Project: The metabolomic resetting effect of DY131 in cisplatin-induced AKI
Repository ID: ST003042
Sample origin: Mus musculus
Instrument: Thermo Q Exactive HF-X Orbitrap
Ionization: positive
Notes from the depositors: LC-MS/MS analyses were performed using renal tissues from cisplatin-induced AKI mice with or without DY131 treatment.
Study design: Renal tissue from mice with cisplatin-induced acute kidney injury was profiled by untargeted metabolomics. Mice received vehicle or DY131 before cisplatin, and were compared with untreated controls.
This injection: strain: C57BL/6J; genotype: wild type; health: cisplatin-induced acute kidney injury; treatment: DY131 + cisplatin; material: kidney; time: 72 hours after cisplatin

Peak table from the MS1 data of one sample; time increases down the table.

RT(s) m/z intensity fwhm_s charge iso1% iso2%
484 326.2 2.0e4 16 - - -
484 318.2 1.8e4 7 - - -
485 530.8 1.8e5 4 - - -
485 304.1 3.4e4 8 - - -
485 210.2 1.9e4 16 - - -
486 444.0 4.1e4 8 - - -
486 470.2 4.0e4 5 - - -
486 244.0 3.4e4 14 - - -
486 302.2 1.4e4 14 - - -
486 290.1 2.6e5 5 - - -
486 334.1 1.1e5 4 - - -
486 389.1 7.0e4 7 - - -
486 236.0 5.3e4 8 - - -
486 727.0 5.0e4 4 - - -
486 179.1 1.5e4 8 - - -
487 263.1 1.5e5 5 - - -
487 321.1 9.8e4 7 - - -
487 727.4 7.8e4 5 - - -
487 256.3 5.5e4 13 - - -
487 727.7 4.9e4 5 - - -
487 856.1 4.9e4 4 - - -
487 260.1 3.3e4 6 - - -
487 243.1 2.3e4 7 - - -
487 352.1 2.0e4 6 - - -
487 275.1 2.0e4 8 - - -
487 363.1 1.8e4 5 - - -
488 320.1 4.3e4 8 - - -
488 134.0 2.7e4 8 - - -
488 177.1 2.1e4 7 - - -
488 281.0 2.1e4 8 - - -
488 300.0 1.8e4 6 - - -
488 133.1 1.8e4 8 - - -
489 106.1 5.9e4 7 - - -
489 210.2 1.6e4 6 - - -
490 291.1 2.9e5 5 - - -
490 189.0 1.5e4 8 - - -
490 298.1 1.5e4 7 - - -
491 447.1 3.4e4 6 - - -
491 405.0 2.7e4 5 - - -
491 405.2 2.5e4 6 - - -
492 425.0 1.8e5 6 1 36 -
492 443.0 8.4e4 5 - - -
492 228.2 3.6e4 23 - - -
492 181.2 2.7e4 63 - - -
492 227.2 2.1e4 9 - - -
492 329.1 1.9e4 5 - - -
492 214.0 1.4e4 4 - - -
492 401.9 1.3e4 5 - - -
493 256.3 5.8e4 5 - - -
493 80.0 4.2e4 72 - - -
494 272.1 2.0e5 6 - - -
495 118.1 1.8e5 24 - - -
495 370.1 1.7e5 8 - - -
495 205.1 8.1e4 7 - - -
496 225.2 1.1e5 35 - - -
496 605.8 6.9e4 5 - - -
497 183.4 2.8e5 6 - - -
497 184.8 2.6e5 8 - - -
497 99.0 2.6e5 11 - - -
497 166.0 2.1e5 9 - - -
497 140.0 1.4e5 12 - - -
497 399.1 1.3e5 13 - - -
497 605.3 1.0e5 6 - - -
497 389.1 9.4e4 7 - - -
497 342.0 7.2e4 12 - - -
497 325.1 6.8e4 5 - - -
497 209.2 6.2e4 32 - - -
497 159.1 5.1e4 17 - - -
497 203.0 4.4e4 9 - - -
497 155.1 3.7e4 133 - - -
498 240.1 3.6e5 19 - - -
498 441.0 6.4e4 13 - - -
498 198.1 5.5e4 14 - - -
498 199.2 4.2e4 44 - - -
499 319.2 1.6e5 5 - - -
499 381.0 1.4e5 4 - - -
499 366.1 5.7e4 11 - - -
500 340.0 1.1e5 12 - - -
500 419.3 4.5e4 15 - - -
500 405.0 2.0e5 4 - - -
500 261.0 7.7e4 4 - - -
501 238.1 1.1e5 6 - - -
501 108.1 5.3e4 118 - - -
501 364.1 4.3e4 10 - - -
502 378.0 3.5e5 5 - - -
502 83.1 1.8e5 6 - - -
502 259.1 4.9e4 9 - - -
502 266.1 2.6e4 18 - - -
503 274.2 8.0e4 5 - - -
503 816.1 6.4e4 4 - - -
503 200.1 3.1e4 4 - - -
503 91.1 2.5e4 105 - - -
503 407.1 2.4e4 4 - - -
504 222.1 1.5e5 61 - - -
504 318.2 1.0e5 4 - - -
504 139.1 7.5e4 56 - - -
504 140.1 5.0e4 67 - - -
504 107.1 2.3e4 29 - - -
505 304.1 3.4e5 6 - - -
505 255.1 8.7e4 15 - - -
505 395.1 3.5e4 6 - - -
505 105.1 3.3e4 8 - - -
505 317.0 3.1e4 8 - - -
505 325.2 2.6e4 5 - - -
505 298.1 1.9e4 17 - - -
505 270.1 1.4e4 34 - - -
506 328.2 3.5e4 13 - - -
506 373.9 1.9e4 41 - - -
506 312.2 1.7e4 7 - - -
507 550.0 1.9e5 4 - - -
507 508.0 9.0e4 5 - - -
507 150.1 3.1e4 14 - - -
507 460.0 2.1e4 8 - - -
507 221.0 1.6e4 9 - - -
507 457.0 1.4e4 8 - - -
508 256.1 2.7e5 10 - - -
508 165.0 1.5e5 21 - - -
508 200.1 3.3e4 9 - - -
508 334.1 2.1e4 8 - - -
509 254.0 9.9e4 8 - - -
510 425.0 8.2e4 8 1 30 -
510 350.1 5.1e4 4 - - -
510 332.1 3.8e4 9 - - -
510 167.1 2.4e4 10 - - -
511 276.1 1.1e5 6 - - -
511 223.1 5.8e4 8 - - -
511 195.1 3.9e4 16 - - -
511 196.0 1.9e4 28 - - -
512 345.1 3.4e5 8 1 13 -
512 379.0 1.4e5 4 - - -
512 744.1 3.5e4 3 - - -
512 259.1 3.1e4 7 - - -
512 326.2 2.5e4 13 - - -
514 464.1 8.4e4 4 - - -
514 811.8 1.9e4 6 - - -
514 407.1 1.9e4 12 - - -
514 306.1 1.5e4 12 - - -
515 134.1 1.7e4 7 - - -
515 81.1 1.1e4 15 - - -
516 566.0 1.2e5 4 - - -
516 458.0 5.0e4 7 - - -
516 391.1 4.7e4 5 - - -
516 412.1 3.4e4 6 - - -
516 322.2 1.8e4 14 - - -
516 315.1 1.6e4 11 - - -
516 302.2 1.3e4 21 - - -
517 394.1 1.4e5 6 - - -
517 361.1 2.9e4 8 - - -
517 474.8 2.8e4 4 - - -
517 198.1 2.1e4 18 - - -
517 325.0 1.6e4 20 - - -
517 221.1 1.2e4 7 - - -
517 267.2 1.0e4 8 - - -
517 363.1 1.8e5 6 1 17 -
517 143.1 9.1e4 49 - - -
517 461.1 3.7e4 3 - - -
517 277.1 2.5e4 26 - - -
517 260.0 2.3e4 50 - - -
517 82.1 1.9e4 8 - - -
517 195.1 1.9e4 12 - - -
517 292.0 1.8e4 24 - - -
517 521.0 1.2e4 12 - - -
517 432.2 8.4e3 8 - - -
518 165.0 1.3e5 10 - - -
518 209.2 4.7e4 9 - - -
518 259.1 3.8e4 8 - - -
518 284.2 2.7e4 28 - - -
518 336.1 1.4e4 12 - - -
518 318.1 1.4e4 10 - - -
518 389.2 1.1e4 8 - - -
519 279.1 9.5e3 11 - - -
520 153.1 9.5e4 164 - - -
520 215.1 1.2e4 13 - - -
521 375.2 1.2e5 5 - - -
521 285.1 1.1e5 11 - - -
521 225.2 8.1e4 9 - - -
521 1036.8 5.0e4 6 - - -
521 133.1 4.0e4 13 - - -
521 263.0 1.6e4 15 - - -
521 135.1 1.3e4 23 - - -
521 75.1 6.6e3 6 - - -
522 1037.2 4.5e4 5 - - -
522 200.1 3.9e4 15 - - -
522 292.2 1.4e4 13 - - -
523 948.5 1.4e5 4 1 37 -
523 948.2 1.3e5 4 1 39 -
523 948.7 9.9e4 4 - - -
523 949.0 7.3e4 5 - - -
523 948.0 7.2e4 5 1 72 -
525 288.3 1.9e5 11 - - -
525 205.2 1.1e5 19 - - -
525 246.1 1.2e4 8 - - -
526 484.3 2.6e5 5 1 29 -
526 665.3 1.5e5 5 - - -
526 165.0 1.4e5 4 - - -
526 673.8 3.4e4 5 - - -
526 381.7 2.2e4 10 - - -
526 210.2 2.0e4 6 - - -
526 281.1 1.3e4 7 - - -
526 380.9 1.3e4 9 - - -
526 420.3 9.4e3 7 - - -
527 664.8 2.0e5 5 1 33 -
527 225.2 6.9e4 6 - - -
528 673.3 3.9e4 6 - - -
528 145.1 2.3e4 45 - - -
528 269.1 2.2e4 24 - - -
528 312.2 1.8e4 28 - - -
528 294.2 1.8e4 34 - - -
528 179.1 1.6e4 10 - - -
528 178.1 1.6e4 31 - - -
528 78.5 6.9e3 11 - - -
529 158.1 7.7e4 12 - - -
529 157.1 5.8e4 52 - - -
529 320.2 3.9e4 29 - - -
529 279.7 2.6e4 8 - - -
529 244.2 2.0e4 59 - - -
530 288.3 2.3e5 12 - - -
530 328.7 1.9e5 5 - - -
530 197.1 4.6e4 8 - - -
530 329.2 3.5e4 9 - - -
530 254.1 1.4e4 16 - - -
530 353.2 1.4e4 9 - - -
530 295.1 1.1e4 6 - - -
530 307.1 9.5e3 7 - - -
531 253.2 1.2e4 11 - - -
531 220.1 1.0e4 23 - - -
532 426.0 1.5e4 54 - - -
533 191.1 5.4e4 10 - - -
533 548.8 3.7e4 4 - - -
533 195.1 2.7e4 10 - - -
533 81.0 1.3e4 23 - - -
534 118.1 1.7e5 26 - - -
534 165.1 1.4e5 6 - - -
534 177.1 2.4e4 10 - - -
535 301.2 8.0e4 4 - - -
535 289.3 4.4e4 36 - - -
535 189.0 1.9e4 40 - - -
535 345.1 1.3e4 10 - - -
536 152.1 9.2e4 90 - - -
536 236.1 5.8e4 51 - - -
536 219.0 5.7e4 123 - - -
536 325.2 2.6e4 17 - - -
536 278.9 2.1e4 13 - - -
537 174.1 7.0e4 24 - - -
537 976.0 2.5e4 5 - - -
537 72.1 8.0e3 26 - - -
537 84.1 2.9e5 10 - - -
537 799.0 2.7e4 9 - - -
537 322.2 2.1e4 74 - - -
538 209.2 7.5e4 20 1 19 -
538 113.1 7.2e4 112 - - -
538 976.2 6.1e4 4 - - -
538 976.1 4.2e4 6 - - -
538 798.8 4.1e4 4 - - -
538 203.1 4.0e4 6 - - -
538 976.4 3.9e4 3 - - -
538 976.5 3.8e4 3 - - -
538 990.3 3.6e4 4 - - -
538 990.2 2.7e4 4 - - -
538 325.2 2.3e4 5 - - -
538 441.7 1.8e4 4 - - -
538 899.1 1.4e4 6 - - -
539 878.6 4.9e4 6 - - -
539 891.4 4.8e4 5 - - -
539 891.6 4.0e4 5 - - -
539 794.9 1.3e4 5 - - -
539 196.1 1.3e4 10 - - -
539 299.2 1.0e4 10 - - -
540 165.0 1.6e5 7 - - -
540 218.1 1.0e5 4 - - -
540 202.1 2.4e4 70 - - -
540 810.5 2.1e4 9 - - -
540 105.1 1.8e4 13 - - -
540 801.0 1.5e4 6 - - -
540 82.1 1.4e4 24 - - -
541 260.2 3.4e5 4 1 14 -
541 182.1 4.1e4 123 - - -
541 179.1 1.8e4 9 - - -
541 251.2 1.3e4 10 - - -
542 434.7 1.4e5 5 - - -
542 225.2 9.6e4 20 - - -
542 435.2 5.3e4 6 - - -
542 177.1 2.2e4 9 - - -
542 292.1 1.7e4 10 - - -
544 118.1 1.5e5 12 - - -
545 491.8 1.2e5 5 - - -
545 492.3 6.6e4 6 - - -
545 312.2 4.0e4 6 - - -
546 161.1 2.5e5 6 - - -
546 288.3 2.1e5 9 1 19 -
546 310.2 8.0e4 50 - - -
546 144.1 7.3e4 19 - - -
546 209.1 6.6e4 4 - - -
546 195.1 2.8e4 9 - - -
546 267.1 1.5e4 35 - - -
546 279.0 1.2e4 30 - - -
547 188.2 2.1e5 42 - - -
547 165.0 1.6e5 10 - - -
547 222.1 1.3e5 57 - - -
547 385.7 1.1e5 4 - - -
547 427.7 9.8e4 5 - - -
547 193.1 5.5e4 7 - - -
547 386.2 4.2e4 4 - - -
547 172.1 4.0e4 122 - - -
547 326.2 3.7e4 79 - - -
547 325.2 3.2e4 21 - - -
547 356.2 1.5e4 12 - - -
548 117.1 3.5e4 11 - - -
548 179.1 3.3e4 4 - - -
548 281.1 1.4e4 13 - - -
548 135.1 1.3e4 8 - - -
548 297.2 1.2e4 11 - - -
549 484.8 4.7e4 6 - - -
549 292.2 1.8e4 10 - - -
549 215.1 9.7e3 13 - - -
550 225.2 8.5e4 5 - - -
550 236.1 6.5e4 11 - - -
550 214.6 3.5e4 5 - - -
550 163.1 2.9e4 88 - - -
550 302.8 2.7e4 6 - - -
550 370.1 1.2e4 14 - - -
551 186.1 7.7e4 7 - - -
551 303.1 1.2e4 10 - - -
552 179.1 1.1e5 5 - - -
552 177.1 2.3e4 7 - - -
552 269.1 1.9e4 60 - - -
552 203.1 1.3e4 16 - - -
552 420.3 1.0e4 5 - - -
553 199.1 1.5e5 7 - - -
553 180.1 3.3e4 97 - - -
553 199.6 2.9e4 7 - - -
553 242.2 2.3e4 30 - - -
553 210.2 1.7e4 13 - - -
553 158.6 1.7e4 3 - - -
553 229.1 1.2e4 16 - - -
553 279.1 1.0e4 4 - - -
555 345.1 1.5e4 24 - - -
555 327.2 7.6e3 7 - - -
556 236.1 6.6e4 5 - - -
556 177.1 2.4e4 4 - - -
556 195.1 2.1e4 6 - - -
556 220.1 9.8e3 23 - - -
556 282.2 8.0e3 6 - - -
557 225.2 9.4e4 5 - - -
557 337.1 6.4e4 81 - - -
557 610.2 1.1e4 12 - - -
557 508.0 9.1e3 9 - - -
557 298.2 2.2e4 11 - - -
557 340.0 1.2e4 22 - - -
557 260.2 8.8e3 14 - - -
558 151.6 2.9e5 8 - - -
558 310.2 8.6e4 8 - - -
558 185.6 1.8e4 6 - - -
558 346.1 1.8e4 74 - - -
558 356.2 1.4e4 10 - - -
558 216.1 9.3e3 20 - - -
559 239.1 8.0e4 65 - - -
559 309.2 2.0e4 78 - - -
559 375.1 1.7e4 19 - - -
559 251.2 1.1e4 27 - - -
559 201.1 7.6e3 8 - - -
560 290.1 1.0e4 25 - - -
560 338.1 9.9e3 13 - - -
560 302.1 8.8e3 13 - - -
561 225.2 8.9e4 23 - - -
561 106.1 8.6e4 91 - - -
561 408.2 2.9e4 63 - - -
561 280.2 2.7e4 98 - - -
561 195.1 2.1e4 5 - - -
561 213.6 2.0e4 6 - - -
561 81.0 1.0e4 43 - - -
561 255.2 7.4e3 16 - - -
562 236.1 6.3e4 6 - - -
562 224.1 4.6e4 91 - - -
562 325.2 4.0e4 14 - - -
562 242.2 3.0e4 13 - - -
562 177.1 2.8e4 7 - - -
562 308.2 2.7e4 87 - - -
562 221.1 2.3e4 79 - - -
562 210.2 2.1e4 12 - - -
562 270.1 2.0e4 22 - - -
562 300.9 1.9e4 44 - - -
562 292.2 1.8e4 18 - - -
562 392.5 1.4e4 8 - - -
562 297.2 1.0e4 16 - - -
563 237.2 7.4e4 6 - - -
564 256.3 2.8e4 26 - - -
564 279.7 2.3e4 9 - - -
564 215.1 9.2e3 8 - - -
566 159.1 4.4e4 95 - - -
566 195.1 2.7e4 9 - - -
566 294.2 1.6e4 24 - - -
566 279.0 9.5e3 26 - - -
566 276.1 7.3e3 19 - - -
567 349.1 1.0e4 5 - - -
569 237.2 7.5e4 5 - - -
569 207.2 3.0e4 53 - - -
569 179.1 1.8e4 5 - - -
569 279.1 1.5e4 10 - - -
569 276.0 8.2e3 18 - - -
